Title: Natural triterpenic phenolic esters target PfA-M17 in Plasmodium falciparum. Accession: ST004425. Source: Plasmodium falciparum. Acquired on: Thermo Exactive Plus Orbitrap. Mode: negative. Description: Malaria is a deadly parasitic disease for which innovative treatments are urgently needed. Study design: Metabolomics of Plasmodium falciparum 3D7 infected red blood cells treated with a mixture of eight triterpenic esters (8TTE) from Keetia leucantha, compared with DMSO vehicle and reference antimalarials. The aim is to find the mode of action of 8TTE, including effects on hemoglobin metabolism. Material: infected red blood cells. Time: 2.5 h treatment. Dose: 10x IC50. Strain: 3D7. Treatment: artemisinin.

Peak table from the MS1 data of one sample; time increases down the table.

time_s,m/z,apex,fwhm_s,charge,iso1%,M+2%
1281,646.186,2.9e6,8,1,41,8
1281,474.394,1.4e6,6,-,-,-
1281,439.353,6.6e5,8,1,30,-
1282,407.327,3.1e6,6,-,-,-
1282,526.457,2.3e6,8,1,35,6
1282,519.397,1.1e6,6,1,29,-
1282,827.754,7.9e5,5,1,51,-
1282,837.701,7.5e5,5,1,51,18
1282,306.243,6.0e5,5,-,-,-
1282,518.401,5.3e5,5,-,-,-
1282,339.199,4.4e5,7,-,-,-
1282,485.430,3.9e5,6,1,27,-
1282,672.186,3.9e5,10,1,42,-
1282,423.321,3.9e6,7,1,26,3
1282,411.358,2.4e6,8,1,24,11
1282,412.317,1.2e6,5,1,19,-
1282,373.261,6.8e5,7,1,22,-
1282,469.399,4.4e5,19,-,-,-
1283,453.368,1.8e6,11,1,28,-
1283,447.334,7.5e5,21,-,-,-
1283,507.378,4.0e5,7,-,-,-
1284,495.342,1.7e6,6,1,29,-
1284,469.435,2.4e6,8,1,30,-
1284,346.239,1.5e6,5,1,16,-
1284,424.353,4.3e5,6,-,-,-
1285,769.675,2.7e6,5,1,52,12
1285,401.337,1.3e6,8,1,26,-
1285,405.311,5.5e5,9,1,23,-
1286,640.524,2.4e6,3,1,37,-
1286,825.738,6.3e5,8,1,47,-
1286,582.446,3.4e6,6,1,33,6
1286,399.321,2.2e6,7,1,23,-
1286,339.300,1.1e6,8,1,23,-
1286,418.290,8.0e5,6,-,-,-
1286,311.294,4.1e5,11,-,-,-
1287,445.326,8.8e5,6,1,26,-
1287,529.384,4.8e5,6,1,27,-
1288,473.321,9.1e5,5,1,31,-
1288,297.253,6.6e5,6,1,17,-
1288,515.404,5.1e5,6,1,33,-
